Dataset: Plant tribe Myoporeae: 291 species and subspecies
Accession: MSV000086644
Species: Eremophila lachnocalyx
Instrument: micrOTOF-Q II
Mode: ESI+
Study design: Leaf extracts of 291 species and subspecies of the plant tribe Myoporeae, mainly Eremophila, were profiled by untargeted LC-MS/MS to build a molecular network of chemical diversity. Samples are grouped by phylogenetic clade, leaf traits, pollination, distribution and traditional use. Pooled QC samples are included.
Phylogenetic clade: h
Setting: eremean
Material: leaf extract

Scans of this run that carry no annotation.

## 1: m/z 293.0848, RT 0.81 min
202.0603 100
193.0555 26
171.0425 21
184.0456 20
120.0218 15
156.0368 13
111.0200 13
132.0351 11
162.0339 9
125.0133 8
203.0555 8
147.0316 7
141.0258 7
108.0158 7

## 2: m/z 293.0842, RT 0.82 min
202.0597 100
171.0408 26
203.0634 16
156.0350 15
120.0270 10
193.0543 10
162.0417 10
221.0330 10
111.0181 9
102.0138 8
147.0361 8
148.0422 8
141.0273 7
150.0377 7

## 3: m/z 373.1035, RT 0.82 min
201.0523 100
192.0466 52
194.0732 38
202.0602 32
282.0755 28
281.0549 20
85.0282 19
150.0373 16
283.0847 14
221.0331 12
97.0280 12
210.0704 9
239.0340 8
212.1021 8

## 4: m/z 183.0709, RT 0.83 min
69.0339 100
104.1074 39
85.0279 32
83.0475 29
87.0410 14
71.0519 10
73.0286 9
99.0431 8
61.0293 8
81.0346 7
69.0745 6
105.1115 6
111.0465 5
178.0428 5

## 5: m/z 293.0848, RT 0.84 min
202.0594 100
193.0511 16
111.0209 14
184.0468 13
120.0232 13
239.0392 10
156.0354 9
129.0256 8
147.0306 8
141.0249 7
153.0243 7
154.0371 7
150.0446 6
171.0436 6

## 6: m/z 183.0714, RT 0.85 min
69.0329 100
104.1065 28
83.0500 25
85.0293 23
123.0420 13
87.0453 12
99.0440 11
91.0530 10
70.0367 10
71.0511 9
111.0448 9
61.0294 9
124.9992 8
84.0524 8

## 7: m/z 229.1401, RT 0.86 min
142.0874 100
70.0647 76
114.0551 25
71.0674 15
84.0799 13
167.0693 13
124.0756 12
100.0756 10
116.0790 10
126.0962 9
143.0891 9
183.0680 7
98.0549 7
85.0318 6

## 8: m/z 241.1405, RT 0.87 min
196.0939 100
84.0790 99
152.0710 50
70.0645 38
134.0576 35
128.1054 34
144.0979 34
69.0302 29
150.0991 25
149.1071 25
58.0718 22
152.1140 22

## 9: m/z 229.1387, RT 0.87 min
142.0858 100
70.0653 65
114.0560 11
143.0884 10
116.0726 9
167.0679 9
124.0715 8
71.0656 7
114.0905 6
58.0634 5
102.9038 5
84.0809 5
227.1144 5
60.0816 5

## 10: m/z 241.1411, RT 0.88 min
84.0805 100
196.0975 87
128.1063 72
152.0698 55
58.0618 52
98.0947 35
197.1024 30
72.0804 27
110.0572 26
112.0482 25
152.1018 25
99.0079 24
126.0645 23
70.0613 22

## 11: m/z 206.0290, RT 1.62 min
146.0594 100
118.0649 73
132.0843 38
178.0525 38
160.0392 37
144.0795 29
132.0421 21
170.0556 19
130.0649 14
91.0517 13
159.0923 12
147.0657 11
115.0552 11
143.0754 10

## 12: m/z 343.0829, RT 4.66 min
177.0551 100
145.0294 31
178.0580 13

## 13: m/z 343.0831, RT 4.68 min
177.0550 100
145.0289 31
178.0580 10

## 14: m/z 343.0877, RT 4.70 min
177.0546 100
145.0284 26
178.0575 17

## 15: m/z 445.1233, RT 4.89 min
177.0541 100
178.0576 14
145.0286 13

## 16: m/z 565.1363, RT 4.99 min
427.0978 100
511.1223 62
529.1321 59
409.0918 52
547.1419 48
445.1133 39
499.1174 38
379.0814 32
457.1107 29
469.1096 27
530.1467 23
481.1029 22
391.0872 20
421.0904 18

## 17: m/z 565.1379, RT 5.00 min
427.0998 100
511.1216 84
529.1378 74
409.0915 63
547.1463 55
445.1122 50
481.1107 49
469.1066 47
499.1224 44
457.1061 42
493.1047 40
379.0798 36
512.1290 28
337.0667 27

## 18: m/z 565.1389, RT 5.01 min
427.1019 100
529.1352 92
511.1181 75
409.0921 71
379.0815 53
457.1044 52
547.1492 52
481.1137 51
445.1128 41
397.0869 40
499.1257 37
469.1115 34
512.1263 32
428.0989 30

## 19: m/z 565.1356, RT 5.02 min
409.0942 100
511.1221 100
427.1031 97
529.1323 95
547.1420 73
499.1280 49
469.1086 45
379.0827 39
493.1124 39
445.1031 37
457.1090 37
481.1112 35
512.1253 34
397.0844 34

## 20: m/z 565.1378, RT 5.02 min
427.1016 100
409.0876 84
529.1323 83
511.1223 69
547.1476 50
445.1178 42
499.1221 40
481.1073 39
457.1089 35
379.0836 35
469.1121 27
391.0819 27
493.1142 26
530.1323 22

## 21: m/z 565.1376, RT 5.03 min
427.1002 100
409.0884 90
511.1215 80
529.1320 62
547.1396 40
499.1295 39
379.0810 38
445.1157 33
481.1096 32
428.1029 31
457.1170 29
530.1304 29
469.1127 28
410.0978 27

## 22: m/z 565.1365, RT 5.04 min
427.1024 100
409.0881 84
511.1224 81
529.1333 70
547.1416 53
445.1126 41
379.0780 38
499.1233 37
481.1164 30
469.1140 28
457.1095 28
493.1183 24
548.1486 23
512.1291 23

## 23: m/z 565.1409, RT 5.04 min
427.1004 100
409.0908 83
529.1273 74
511.1260 74
499.1178 43
481.1098 42
547.1414 37
457.1097 31
379.0821 28
530.1351 26
428.1059 25
391.0786 24
512.1218 24
475.1145 23

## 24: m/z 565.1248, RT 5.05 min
427.1012 100
409.0901 81
511.1218 58
529.1413 53
547.1431 46
379.0794 38
481.1151 35
499.1260 30
445.1092 30
457.1161 29
428.1075 26
530.1316 25
391.0825 25
493.1130 23

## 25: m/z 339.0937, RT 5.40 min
177.0537 100
145.0266 29
178.0601 14
117.0309 9
81.0329 8
150.0523 6
158.9795 5
85.0278 5
215.1098 5

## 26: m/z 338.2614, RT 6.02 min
180.1742 100
177.0527 29
181.1756 15
320.2632 7
145.0307 7
117.0305 5
85.0298 4

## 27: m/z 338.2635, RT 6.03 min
180.1741 100
177.0553 15
181.1800 12
145.0238 8
101.0668 7
71.0526 5

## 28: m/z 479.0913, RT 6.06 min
317.0688 100
163.0388 89
325.0922 30
318.0670 24
164.0460 9
181.0507 7
177.0630 6
92.9023 5
85.0277 5
245.0832 5

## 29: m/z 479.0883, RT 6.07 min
317.0624 100
163.0378 89
318.0667 19
164.0399 9
326.0972 9
319.0697 7
325.0882 7
177.0594 5
297.0724 5
298.0992 5

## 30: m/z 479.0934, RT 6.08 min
317.0667 100
163.0384 46
318.0701 17
325.0852 14
145.0285 6
327.1157 6
164.0438 5
181.0466 5
315.0867 5
318.2805 5
319.0758 5

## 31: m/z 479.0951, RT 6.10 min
317.0639 100
163.0381 26
318.0699 16
317.1755 8
325.0835 7
302.0350 5
97.0269 4

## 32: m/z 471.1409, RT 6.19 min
163.0382 100
85.0276 13
164.0424 11
130.0511 5
129.0538 5
165.0432 5
71.0487 5
325.0915 5
145.0308 4

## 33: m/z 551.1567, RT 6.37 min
177.0542 100
339.1062 14
178.0571 11

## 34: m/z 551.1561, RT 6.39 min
177.0542 100
339.1089 18
178.0576 11
321.0930 8

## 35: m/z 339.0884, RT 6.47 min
177.0532 100
145.0276 43
178.0550 12
81.0323 12
149.0554 10
117.0298 9
97.0258 7
178.1034 6
215.1397 6
216.1058 6
251.0969 5

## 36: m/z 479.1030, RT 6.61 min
317.0649 100
318.0719 24
127.0427 13
163.0333 10
85.0278 6
321.1231 6
128.0353 5
301.0719 5

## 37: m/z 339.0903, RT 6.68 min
177.0552 100
145.0287 29
178.0593 11
85.0278 7
81.0498 6
69.0331 4

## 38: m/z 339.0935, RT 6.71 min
177.0548 100
145.0300 18
178.0530 15
97.0261 8
195.0640 7
109.0312 6
149.0590 6
179.0560 5
117.0355 5
137.0586 5
81.0341 5
186.1065 4

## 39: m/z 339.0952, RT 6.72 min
177.0548 100
145.0285 32
178.0553 12
117.0320 8
69.0325 6
109.0292 6
195.0648 6
85.0290 5
146.0302 4
175.1223 4

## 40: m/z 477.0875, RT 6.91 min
301.0706 100
177.0482 13
302.1039 11
163.0371 10
124.0812 7
105.0104 5

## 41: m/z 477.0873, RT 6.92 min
301.0717 100
302.0739 16
177.0560 12
163.0414 9
301.1774 6
302.1422 5

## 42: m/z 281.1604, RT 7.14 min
147.0786 100
121.0633 48
161.0969 36
135.0770 26
119.0881 20
203.1454 17
171.1111 13
145.0996 13
107.0871 11
91.0516 11
95.0839 11
131.0814 11
97.0640 11
121.1061 11

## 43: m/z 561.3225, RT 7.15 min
281.1740 100
263.1643 93
203.1444 23
264.1658 18
235.1699 17
245.1513 15
282.1772 13
165.0946 9
217.1554 8
125.0958 6
219.1669 6
147.0804 6
99.0778 5
246.1814 4

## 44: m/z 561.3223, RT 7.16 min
263.1627 100
281.1751 93
203.1416 18
264.1683 17
245.1573 14
235.1692 13
282.1815 13
99.0830 13
165.0897 10
121.0649 8
125.0924 8
217.1575 8
236.1737 6
177.0539 5

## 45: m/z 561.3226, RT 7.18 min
281.1732 100
263.1638 97
282.1779 23
165.0896 22
203.1452 20
264.1719 19
245.1527 19
235.1685 11
217.1610 11
99.0802 9
125.0968 7
121.0660 6
204.1486 5
111.0815 5

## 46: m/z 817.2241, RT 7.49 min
177.0535 100
339.1143 20
178.0570 12
195.0590 6

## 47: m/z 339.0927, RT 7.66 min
177.0528 100
145.0273 28
178.0554 12
150.0671 7
81.0315 6
263.0904 6
89.0380 5
279.2184 5
97.0289 5

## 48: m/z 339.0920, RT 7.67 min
177.0544 100
145.0273 30
97.0255 10
178.0653 10
69.0342 5
149.0573 4

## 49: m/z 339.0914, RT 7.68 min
177.0535 100
145.0291 27
97.0280 12
178.0600 12
117.0345 5
69.0383 5
146.0347 5

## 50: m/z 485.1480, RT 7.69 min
177.0528 100
85.0280 26
129.0554 18
71.0484 18
339.1066 11
321.1148 10
178.0548 7
145.0303 7
97.0348 6
127.0391 6
147.0681 6
111.0379 5
111.0672 5
86.0318 4

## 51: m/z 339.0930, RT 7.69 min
177.0526 100
145.0279 41
178.0568 16
97.0306 7
69.0389 4

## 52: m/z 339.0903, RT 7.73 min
177.0558 100
145.0295 26
178.0567 13
97.0254 7
146.0360 5

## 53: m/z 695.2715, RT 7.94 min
177.0537 100
291.0855 91
167.0340 85
309.0979 50
207.1364 35
97.0295 26
292.0905 23
309.1477 18
178.0629 17
273.0760 12
245.0841 11
168.0340 9
341.1355 8
93.0394 6

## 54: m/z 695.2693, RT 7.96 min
291.0878 100
177.0562 76
167.0349 68
309.0966 46
97.0284 31
292.0945 20
207.1372 17
178.0605 12
310.0968 9
168.0366 9
245.0816 8
189.1285 7
471.1361 7
309.1693 6

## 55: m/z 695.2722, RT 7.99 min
177.0526 100
291.0862 96
167.0340 69
309.0990 45
207.1362 21
97.0282 19
245.0778 18
168.0367 14
292.0926 13
178.0615 13
225.1519 10
208.1413 9
189.1302 8
310.1029 8

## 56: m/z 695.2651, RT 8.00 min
291.0868 100
167.0352 70
177.0528 69
309.0976 36
97.0283 31
207.1383 30
273.0711 11
292.0862 9
225.1447 6
168.0413 6
245.0815 5
310.0988 5
365.2217 5
430.1060 5

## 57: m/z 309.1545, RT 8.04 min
213.1272 100
227.1441 49
121.0644 48
231.1360 39
245.1531 25
199.1463 23
185.1288 22
209.1315 20
214.1301 19
171.0810 18
187.1091 18
147.0787 18
143.0851 16
131.0840 15

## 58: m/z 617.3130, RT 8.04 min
309.1699 100
291.1595 81
273.1488 32
310.1710 24
231.1386 15
245.1557 14
249.1459 10
263.1697 10
292.1601 9
274.1518 9
227.1424 5
213.1240 5

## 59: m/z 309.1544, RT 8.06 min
213.1277 100
227.1430 66
121.0654 49
245.1559 41
171.0794 32
199.1466 31
185.1305 30
231.1383 27
135.0795 23
131.0856 20
159.0791 18
214.1275 17
185.0954 17
173.0959 17

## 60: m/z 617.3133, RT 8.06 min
309.1688 100
291.1594 63
273.1486 29
310.1720 19
231.1367 15
292.1613 13
245.1526 12
249.1469 10
227.1433 7
263.1623 7
274.1514 4
